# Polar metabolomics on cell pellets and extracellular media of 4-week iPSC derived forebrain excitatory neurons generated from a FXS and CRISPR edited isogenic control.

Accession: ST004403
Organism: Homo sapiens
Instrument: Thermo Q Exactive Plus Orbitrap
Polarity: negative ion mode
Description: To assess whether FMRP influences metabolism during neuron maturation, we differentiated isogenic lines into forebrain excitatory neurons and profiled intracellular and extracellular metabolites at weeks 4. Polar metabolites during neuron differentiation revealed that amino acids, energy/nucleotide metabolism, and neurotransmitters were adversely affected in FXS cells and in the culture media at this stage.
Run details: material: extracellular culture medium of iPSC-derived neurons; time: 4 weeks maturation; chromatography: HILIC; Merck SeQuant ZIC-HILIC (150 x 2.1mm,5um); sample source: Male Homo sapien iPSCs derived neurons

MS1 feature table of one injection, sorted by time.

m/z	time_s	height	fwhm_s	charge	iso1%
160.087	48	2.0e5	52	-	-
235.074	48	1.8e5	4	-	-
147.075	48	1.8e5	17	-	-
126.055	48	1.7e5	12	-	-
135.970	48	1.2e5	12	-	-
121.028	50	2.6e5	6	-	-
135.044	53	1.7e5	33	-	-
185.154	53	1.2e5	6	-	-
146.024	53	1.2e5	6	-	-
157.086	55	1.4e5	25	-	-
227.105	57	3.9e5	12	-	-
249.089	57	2.8e5	7	-	-
244.084	57	2.6e5	9	-	-
242.068	57	2.1e5	4	-	-
245.079	57	1.8e5	5	-	-
181.072	57	1.7e5	12	-	-
209.068	57	1.7e5	10	-	-
145.015	57	1.7e5	10	-	-
165.066	57	1.7e5	55	-	-
174.086	57	1.7e5	9	-	-
166.025	57	1.6e5	10	-	-
156.041	57	1.6e5	6	-	-
235.074	57	1.6e5	6	-	-
178.081	57	1.5e5	12	-	-
137.058	57	1.5e5	12	-	-
108.027	57	1.4e5	10	-	-
260.115	57	1.4e5	4	-	-
148.087	57	1.4e5	6	-	-
162.041	57	1.3e5	6	-	-
109.998	57	1.3e5	10	-	-
287.127	57	1.2e5	4	-	-
219.052	57	1.2e5	9	-	-
211.082	57	1.2e5	9	-	-
93.019	57	1.2e5	7	-	-
228.053	57	1.1e5	10	-	-
131.060	58	2.1e5	12	-	-
229.073	58	1.5e5	7	-	-
198.042	58	1.4e5	12	-	-
120.043	58	1.3e5	12	-	-
134.046	60	3.7e5	16	-	-
144.043	60	1.7e5	12	-	-
175.098	60	1.5e5	12	-	-
232.120	60	1.4e5	4	-	-
207.052	60	1.3e5	12	-	-
256.095	60	1.2e5	9	-	-
185.070	60	1.2e5	13	-	-
224.058	60	1.2e5	6	-	-
233.068	60	1.1e5	10	-	-
106.048	61	3.6e5	13	-	-
134.054	61	2.1e5	12	-	-
96.032	61	1.9e5	7	-	-
101.982	61	1.8e5	10	-	-
96.019	61	1.3e5	12	-	-
195.088	61	1.1e5	10	-	-
121.028	63	3.2e5	16	-	-
135.044	64	1.5e5	7	-	-
113.023	64	1.4e5	16	-	-
73.028	66	2.1e5	95	-	-
91.039	66	1.3e5	19	-	-
182.056	68	1.9e5	26	-	-
131.009	68	1.5e5	7	-	-
174.086	68	1.4e5	20	-	-
173.065	68	1.4e5	22	-	-
198.042	68	1.4e5	14	-	-
208.062	68	1.4e5	7	-	-
129.029	68	1.3e5	10	-	-
195.052	68	1.2e5	20	-	-
126.066	68	1.2e5	14	-	-
156.041	68	1.2e5	6	-	-
188.065	68	1.1e5	10	-	-
142.050	70	1.7e5	48	-	-
171.030	70	1.4e5	12	-	-
133.065	70	1.3e5	66	-	-
214.092	70	1.1e5	19	-	-
143.082	70	1.1e5	14	-	-
186.067	73	1.7e5	43	-	-
135.970	73	1.3e5	38	-	-
146.024	73	1.3e5	19	-	-
165.066	73	1.2e5	6	-	-
134.046	74	3.5e5	32	-	-
202.109	77	1.4e5	9	-	-
112.014	77	1.1e5	22	-	-
251.105	79	3.5e5	16	-	-
227.068	79	2.4e5	14	-	-
135.044	79	1.6e5	16	-	-
284.127	79	1.5e5	10	-	-
250.085	79	1.4e5	7	-	-
233.104	79	1.2e5	6	-	-
262.095	79	1.1e5	4	-	-
236.094	79	1.1e5	6	-	-
121.028	80	3.5e5	16	-	-
143.070	80	1.4e5	63	-	-
131.009	81	1.5e5	6	-	-
129.030	81	1.3e5	9	-	-
166.025	83	1.3e5	13	-	-
121.028	84	3.4e5	12	-	-
163.025	84	1.4e5	14	-	-
80.010	84	1.1e5	7	-	-
106.044	86	2.3e5	12	-	-
186.041	86	1.9e5	33	-	-
206.068	86	1.9e5	36	-	-
176.065	86	1.7e5	43	-	-
165.066	86	1.6e5	14	-	-
144.043	86	1.5e5	23	-	-
145.015	86	1.4e5	29	-	-
207.052	86	1.4e5	39	-	-
174.049	86	1.4e5	9	-	-
148.014	86	1.3e5	35	-	-
151.025	86	1.2e5	9	-	-
188.065	86	1.2e5	29	-	-
107.031	87	1.1e5	9	-	-
126.055	89	1.5e5	35	-	-
130.050	89	1.3e5	29	-	-
96.019	89	1.3e5	7	-	-
95.979	90	1.2e5	7	-	-
212.075	90	1.1e5	10	-	-
217.084	93	1.7e5	43	-	-
198.042	93	1.2e5	26	-	-
252.090	93	1.2e5	4	-	-
113.023	93	1.2e5	23	-	-
121.028	94	3.5e5	7	-	-
283.095	94	1.1e5	6	-	-
185.154	96	1.1e5	12	-	-
214.092	97	1.5e5	9	-	-
201.041	97	1.4e5	23	-	-
202.109	97	1.3e5	7	-	-
117.020	99	7.6e5	43	-	-
148.062	99	2.8e5	16	-	-
259.095	99	2.1e5	5	-	-
181.051	99	2.0e5	45	-	-
205.109	99	2.0e5	4	-	-
120.032	99	1.9e5	56	-	-
93.027	99	1.9e5	16	-	-
220.084	99	1.9e5	6	-	-
204.052	99	1.8e5	25	-	-
96.032	99	1.7e5	14	-	-
103.029	99	1.7e5	30	-	-
174.030	99	1.7e5	14	-	-
181.072	99	1.6e5	33	-	-
127.014	99	1.6e5	13	-	-
163.050	99	1.6e5	35	-	-
112.998	99	1.5e5	7	-	-
147.075	99	1.5e5	32	-	-
144.043	99	1.5e5	14	-	-
108.027	99	1.5e5	16	-	-
178.098	99	1.5e5	14	-	-
178.081	99	1.4e5	19	-	-
171.030	99	1.4e5	29	-	-
276.101	99	1.4e5	4	-	-
137.058	99	1.4e5	9	-	-
156.041	99	1.4e5	6	-	-
245.116	99	1.4e5	4	-	-
167.045	99	1.3e5	26	-	-
125.054	99	1.3e5	32	-	-
224.057	99	1.2e5	10	-	-
156.031	99	1.2e5	13	-	-
105.032	99	1.1e5	9	-	-
121.028	100	3.3e5	6	-	-
91.039	102	1.4e5	39	-	-
190.081	103	1.4e5	22	-	-
174.086	103	1.2e5	20	-	-
182.056	105	1.8e5	17	-	-
216.052	105	1.8e5	27	-	-
123.038	105	1.4e5	9	-	-
195.052	105	1.2e5	17	-	-
226.092	105	1.1e5	7	-	-
84.019	106	2.3e5	16	-	-
106.036	106	2.2e5	6	-	-
101.982	106	1.9e5	13	-	-
181.072	106	1.4e5	7	-	-
131.009	106	1.3e5	6	-	-
126.055	106	1.3e5	10	-	-
228.932	106	1.2e5	68	-	-
96.019	106	1.2e5	14	-	-
163.025	106	1.2e5	9	-	-
112.998	106	1.1e5	9	-	-
132.029	107	2.5e5	13	-	-
162.959	107	2.0e5	89	-	-
212.075	107	1.2e5	12	-	-
130.086	109	1.0e6	82	-	-
157.086	109	1.5e5	50	-	-
265.161	113	1.1e5	7	-	-
305.141	115	1.7e5	7	1	8
439.114	115	1.2e5	6	-	-
279.164	115	1.1e5	9	1	25
309.174	115	1.1e5	9	-	-
553.286	115	1.3e5	7	1	26
297.153	116	7.7e5	10	1	22
166.040	116	2.1e5	13	-	-
91.021	118	5.5e5	19	-	-
241.057	118	1.9e5	10	-	-
314.078	118	1.6e5	13	-	-
167.037	118	1.2e5	9	-	-
313.079	118	7.4e5	12	-	-
253.217	118	5.5e5	9	1	16
240.059	118	2.1e5	10	-	-
449.152	118	1.3e5	7	-	-
223.028	119	8.8e5	13	-	-
227.201	119	8.1e5	10	1	20
149.009	119	2.3e5	11	-	-
